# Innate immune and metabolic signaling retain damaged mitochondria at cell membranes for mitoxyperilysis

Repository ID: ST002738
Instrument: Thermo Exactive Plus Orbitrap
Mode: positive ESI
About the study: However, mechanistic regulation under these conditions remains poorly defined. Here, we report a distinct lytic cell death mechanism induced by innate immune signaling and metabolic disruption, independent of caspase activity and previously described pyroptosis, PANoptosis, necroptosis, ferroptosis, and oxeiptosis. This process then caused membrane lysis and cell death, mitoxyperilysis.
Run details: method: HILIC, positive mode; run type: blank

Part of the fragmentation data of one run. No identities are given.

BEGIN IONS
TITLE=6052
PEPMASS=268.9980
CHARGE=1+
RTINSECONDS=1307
104.9923 100
139.0027 7
END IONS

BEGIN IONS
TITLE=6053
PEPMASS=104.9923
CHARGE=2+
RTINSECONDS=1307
63.3913 100
66.6937 100
110.0694 96
99.2175 94
86.3383 91
93.8168 89
54.9898 89
98.8321 88
104.9924 87
80.4507 85
85.7038 84
75.3995 80
53.7497 78
50.5232 73
53.2909 72
END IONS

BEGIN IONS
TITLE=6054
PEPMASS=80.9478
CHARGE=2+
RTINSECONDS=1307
80.9478 100
79.0542 3
70.6378 2
64.9070 1
60.5029 1
72.9001 1
89.0824 1
58.7576 1
66.0412 1
59.9740 1
51.9130 1
51.5954 1
50.8819 1
53.2016 1
END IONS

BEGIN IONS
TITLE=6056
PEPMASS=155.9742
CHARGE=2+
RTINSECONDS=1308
150.9688 100
132.9583 94
111.9844 40
70.9579 32
88.9684 13
155.9742 9
129.9950 9
72.9371 8
173.9849 7
90.9477 6
END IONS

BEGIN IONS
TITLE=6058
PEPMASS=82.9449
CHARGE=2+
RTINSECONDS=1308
55.0546 100
82.9449 49
53.0026 4
END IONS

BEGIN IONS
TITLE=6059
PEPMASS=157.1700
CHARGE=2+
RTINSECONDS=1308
157.1700 100
140.1434 75
58.0654 52
111.0077 10
150.9689 8
139.0027 6
132.9582 6
62.9819 5
115.9640 5
151.9694 5
133.9585 4
70.9579 3
68.9972 3
133.9621 3
112.9878 3
END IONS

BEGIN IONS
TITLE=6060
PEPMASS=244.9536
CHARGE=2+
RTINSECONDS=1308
80.9478 100
104.9923 46
END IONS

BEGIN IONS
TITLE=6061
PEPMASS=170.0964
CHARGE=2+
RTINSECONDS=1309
170.0965 100
111.0917 47
92.0495 8
93.0573 7
70.0653 5
68.0496 4
59.0607 3
112.0756 2
END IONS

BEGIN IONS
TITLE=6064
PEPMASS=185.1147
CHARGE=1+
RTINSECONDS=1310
185.1149 100
112.0755 1
123.1166 1
123.9394 1
153.0212 1
163.9104 1
140.9584 1
89.8650 1
62.8913 1
END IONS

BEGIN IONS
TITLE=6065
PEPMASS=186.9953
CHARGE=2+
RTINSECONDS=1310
104.9923 100
88.0216 14
END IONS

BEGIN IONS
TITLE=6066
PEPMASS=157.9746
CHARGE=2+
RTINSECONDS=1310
116.9719 100
152.9692 39
134.9587 11
131.9955 9
57.9351 7
93.9560 6
75.9453 5
175.9853 5
170.9798 4
98.9613 4
END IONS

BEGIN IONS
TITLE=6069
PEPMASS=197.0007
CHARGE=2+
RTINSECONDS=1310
155.9742 100
80.9479 100
150.9689 96
111.9844 83
132.9583 78
173.9848 76
129.9950 22
70.9579 17
88.9684 6
72.9371 4
113.9637 4
114.9475 4
90.9477 3
END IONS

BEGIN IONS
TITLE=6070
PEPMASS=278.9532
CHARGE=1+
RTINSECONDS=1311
104.9923 100
80.9479 11
END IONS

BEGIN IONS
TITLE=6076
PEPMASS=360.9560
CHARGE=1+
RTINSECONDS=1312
104.9923 100
END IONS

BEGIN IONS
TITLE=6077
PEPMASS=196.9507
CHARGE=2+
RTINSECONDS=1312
155.9742 100
80.9479 97
132.9583 85
111.9844 78
150.9689 76
173.9848 61
129.9951 15
70.9579 15
114.9474 5
72.9371 4
113.9637 3
END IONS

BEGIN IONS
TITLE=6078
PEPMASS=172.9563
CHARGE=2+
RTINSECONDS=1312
149.9404 100
131.9298 59
90.9032 43
108.9138 9
167.9510 6
149.9719 5
131.9613 4
END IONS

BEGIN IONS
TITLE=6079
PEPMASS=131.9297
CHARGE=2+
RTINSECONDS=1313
90.9032 100
149.9404 19
108.9138 17
131.9298 13
126.9244 3
END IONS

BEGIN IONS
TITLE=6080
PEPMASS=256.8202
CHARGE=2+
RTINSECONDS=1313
80.9479 100
82.9449 46
END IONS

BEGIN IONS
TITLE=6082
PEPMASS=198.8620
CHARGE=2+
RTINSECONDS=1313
80.9478 100
175.9852 72
116.9719 66
82.9449 51
131.9954 32
157.9745 20
152.9691 17
134.9585 7
69.0699 4
END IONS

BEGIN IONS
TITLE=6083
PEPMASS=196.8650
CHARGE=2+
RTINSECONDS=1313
155.9742 100
132.9583 90
111.9844 81
150.9688 69
173.9848 62
80.9478 58
129.9950 17
70.9579 16
114.9474 4
72.9371 4
88.9684 4
END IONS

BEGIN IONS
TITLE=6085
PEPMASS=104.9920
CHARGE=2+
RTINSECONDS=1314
80.3008 100
65.8370 97
96.7419 95
119.0189 95
91.6216 83
65.6243 83
50.1027 78
END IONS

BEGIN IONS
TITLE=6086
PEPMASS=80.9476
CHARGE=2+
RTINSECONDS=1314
80.9479 100
91.6216 1
90.9800 1
66.7617 1
71.5191 1
67.5618 1
53.1420 1
55.9933 1
51.4205 1
54.3137 1
54.1811 1
50.3661 1
END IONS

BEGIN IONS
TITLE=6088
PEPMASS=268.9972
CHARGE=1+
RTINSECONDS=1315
104.9923 100
139.0026 3
END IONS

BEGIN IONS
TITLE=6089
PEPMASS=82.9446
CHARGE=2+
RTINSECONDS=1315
82.9449 100
55.0546 52
53.0389 2
END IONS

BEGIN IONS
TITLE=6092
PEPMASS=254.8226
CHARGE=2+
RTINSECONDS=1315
80.9478 100
104.9923 11
END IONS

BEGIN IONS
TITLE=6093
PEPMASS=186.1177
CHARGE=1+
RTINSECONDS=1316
186.1181 100
106.0656 2
55.9312 2
59.9403 2
77.8882 2
87.9728 2
75.8934 2
85.9280 2
END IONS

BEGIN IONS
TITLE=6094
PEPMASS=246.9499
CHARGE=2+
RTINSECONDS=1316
82.9449 100
104.9923 43
80.9478 3
END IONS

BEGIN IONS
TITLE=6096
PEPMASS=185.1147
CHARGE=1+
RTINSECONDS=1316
185.1149 100
75.0870 2
72.9887 2
86.9581 2
END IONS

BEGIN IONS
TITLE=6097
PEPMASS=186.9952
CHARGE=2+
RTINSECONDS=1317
104.9923 100
88.0216 9
END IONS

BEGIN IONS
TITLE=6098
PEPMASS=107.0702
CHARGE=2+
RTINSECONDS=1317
89.0597 100
63.0442 6
104.0312 4
91.0542 3
73.6259 3
112.6595 3
END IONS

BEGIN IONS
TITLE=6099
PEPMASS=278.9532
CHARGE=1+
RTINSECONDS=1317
104.9923 100
80.9479 7
149.0233 5
END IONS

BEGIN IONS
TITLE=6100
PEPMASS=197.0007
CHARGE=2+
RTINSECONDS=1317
155.9742 100
150.9689 99
173.9849 90
111.9844 79
132.9583 75
80.9479 69
129.9950 24
70.9579 14
88.9684 6
113.9637 4
114.9474 4
72.9371 4
END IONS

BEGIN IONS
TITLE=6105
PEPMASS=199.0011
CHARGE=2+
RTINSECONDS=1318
80.9478 100
175.9852 74
116.9719 66
82.9448 50
131.9954 34
157.9744 17
152.9691 17
134.9584 6
69.0700 5
74.0964 3
END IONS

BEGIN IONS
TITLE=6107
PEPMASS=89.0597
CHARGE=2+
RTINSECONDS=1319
89.0597 100
87.0041 40
72.0444 17
108.9583 14
90.9478 7
72.9372 7
96.0094 5
106.0915 3
108.0826 3
55.9347 3
56.6775 3
58.0290 3
104.2194 3
78.1400 3
76.7697 3
84.5013 3
92.8610 3
106.6861 3
72.6517 3
74.2241 2
60.1537 2
56.0816 2
END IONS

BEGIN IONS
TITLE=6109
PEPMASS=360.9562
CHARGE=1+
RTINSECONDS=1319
104.9923 100
129.0182 4
80.9478 4
END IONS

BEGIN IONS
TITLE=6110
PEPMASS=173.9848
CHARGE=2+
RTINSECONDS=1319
131.9743 100
132.9583 95
150.9689 93
111.9845 58
155.9743 52
173.9850 42
149.9849 42
70.9579 23
129.9951 22
191.9956 7
72.9371 6
88.9684 5
90.9033 5
90.9477 5
114.9478 4
113.9638 4
132.9301 3
END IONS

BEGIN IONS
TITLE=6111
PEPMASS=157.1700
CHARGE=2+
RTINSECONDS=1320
157.1700 100
140.1434 80
58.0654 61
150.9689 19
132.9583 18
151.9723 13
151.9694 12
70.9579 9
133.9585 9
133.9620 8
111.0077 8
112.9881 7
71.9583 6
112.9841 4
68.9972 4
139.0026 4
88.9685 3
72.9372 3
111.9844 3
84.0808 3
115.9641 3
62.9820 3
END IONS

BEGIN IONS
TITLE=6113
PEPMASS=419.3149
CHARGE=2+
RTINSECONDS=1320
71.0856 100
149.0234 91
80.9479 66
104.9924 55
57.0702 54
85.1012 51
186.9956 4
END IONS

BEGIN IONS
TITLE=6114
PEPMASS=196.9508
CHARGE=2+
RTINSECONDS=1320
80.9479 100
150.9689 42
155.9743 39
132.9583 38
111.9844 37
173.9849 29
129.9950 10
70.9579 8
END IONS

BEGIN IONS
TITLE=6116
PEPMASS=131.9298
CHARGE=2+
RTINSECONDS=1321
90.9033 100
108.9139 21
149.9405 20
131.9299 10
126.9245 6
END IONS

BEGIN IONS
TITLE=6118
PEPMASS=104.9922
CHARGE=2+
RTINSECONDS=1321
67.3010 100
102.3340 100
92.1402 96
56.7809 93
66.0944 92
60.8813 90
78.9093 84
92.6296 83
102.7518 83
54.3790 78
50.2450 72
END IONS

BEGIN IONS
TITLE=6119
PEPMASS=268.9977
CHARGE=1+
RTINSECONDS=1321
104.9923 100
END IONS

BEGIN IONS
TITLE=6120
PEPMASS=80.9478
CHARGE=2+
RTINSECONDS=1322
80.9479 100
79.0543 2
98.2292 1
69.7969 1
50.4189 1
98.6227 1
76.1417 1
77.9883 1
71.1856 1
51.6159 1
END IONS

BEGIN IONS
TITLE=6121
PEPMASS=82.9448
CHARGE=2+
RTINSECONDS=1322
82.9449 100
55.0546 86
END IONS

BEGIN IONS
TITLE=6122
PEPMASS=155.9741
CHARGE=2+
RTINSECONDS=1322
132.9583 100
150.9689 74
111.9844 36
70.9579 33
72.9371 10
155.9742 8
88.9684 8
129.9951 6
173.9849 4
90.9477 4
END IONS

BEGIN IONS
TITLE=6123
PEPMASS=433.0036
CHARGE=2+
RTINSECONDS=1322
104.9923 100
186.9954 23
80.9478 12
82.9449 5
END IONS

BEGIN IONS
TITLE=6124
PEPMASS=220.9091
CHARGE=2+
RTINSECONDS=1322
80.9479 100
104.9923 5
END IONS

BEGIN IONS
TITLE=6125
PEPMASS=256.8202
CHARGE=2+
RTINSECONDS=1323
80.9479 100
82.9449 39
END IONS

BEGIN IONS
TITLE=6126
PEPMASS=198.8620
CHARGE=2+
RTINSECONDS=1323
80.9479 100
82.9449 52
116.9719 52
175.9853 49
131.9954 22
152.9693 14
157.9746 10
69.0700 4
134.9587 4
END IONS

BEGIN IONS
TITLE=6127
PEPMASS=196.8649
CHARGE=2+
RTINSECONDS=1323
80.9478 100
150.9688 56
155.9742 49
111.9844 43
173.9848 41
132.9583 41
129.9950 15
70.9579 10
88.9684 5
END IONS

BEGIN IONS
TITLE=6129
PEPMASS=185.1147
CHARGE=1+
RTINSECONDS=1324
185.1149 100
141.4129 1
105.1304 1
150.7987 1
136.2400 1
120.6360 1
56.8183 1
53.9305 1
73.1636 1
54.3908 1
57.3076 1
75.8680 1
END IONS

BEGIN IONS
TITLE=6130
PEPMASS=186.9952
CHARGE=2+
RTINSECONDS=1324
104.9923 100
88.0216 8
END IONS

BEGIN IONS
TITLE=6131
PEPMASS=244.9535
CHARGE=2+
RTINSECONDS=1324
80.9479 100
104.9923 47
END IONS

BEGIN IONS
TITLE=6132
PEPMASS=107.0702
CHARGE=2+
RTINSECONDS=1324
89.0597 100
91.6211 8
63.0443 6
86.5493 5
103.3465 5
105.0637 5
79.0542 5
96.1136 5
57.1959 4
75.2847 4
51.1632 4
82.8561 4
END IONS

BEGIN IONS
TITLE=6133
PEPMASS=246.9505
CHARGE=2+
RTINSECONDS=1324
82.9449 100
104.9923 48
END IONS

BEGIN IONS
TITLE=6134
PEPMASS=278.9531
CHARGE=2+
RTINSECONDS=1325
104.9923 100
80.9479 27
149.0234 5
END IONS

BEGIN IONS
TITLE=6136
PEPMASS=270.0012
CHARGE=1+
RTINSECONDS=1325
104.9924 100
105.9957 47
139.0026 3
END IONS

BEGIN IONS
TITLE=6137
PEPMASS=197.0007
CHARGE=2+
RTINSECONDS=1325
80.9479 100
150.9689 62
155.9743 54
173.9849 49
111.9844 46
132.9583 45
129.9951 16
70.9579 9
88.9684 4
END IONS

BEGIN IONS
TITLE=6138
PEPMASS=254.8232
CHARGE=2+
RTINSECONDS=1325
80.9479 100
104.9924 17
90.9767 3
END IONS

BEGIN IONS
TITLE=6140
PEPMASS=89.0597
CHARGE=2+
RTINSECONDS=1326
89.0597 100
72.0444 19
58.0289 5
102.0049 4
96.5122 4
105.4500 3
61.6301 3
97.4469 3
75.1701 3
93.3766 3
75.6016 3
68.9298 3
97.7273 3
51.1629 3
50.6598 3
50.5746 3
74.1532 3
51.9314 3
61.7709 3
65.6308 3
END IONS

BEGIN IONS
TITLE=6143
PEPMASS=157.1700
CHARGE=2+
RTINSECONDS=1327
157.1699 100
140.1434 79
58.0654 61
111.0077 4
62.9819 4
150.9688 3
84.0808 3
END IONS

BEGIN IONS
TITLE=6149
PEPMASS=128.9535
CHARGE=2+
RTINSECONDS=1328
128.9535 100
62.9819 24
59.9304 3
69.0699 3
118.9673 2
55.0545 2
83.0856 1
68.9971 1
END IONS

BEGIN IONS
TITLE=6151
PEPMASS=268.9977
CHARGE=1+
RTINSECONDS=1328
104.9923 100
END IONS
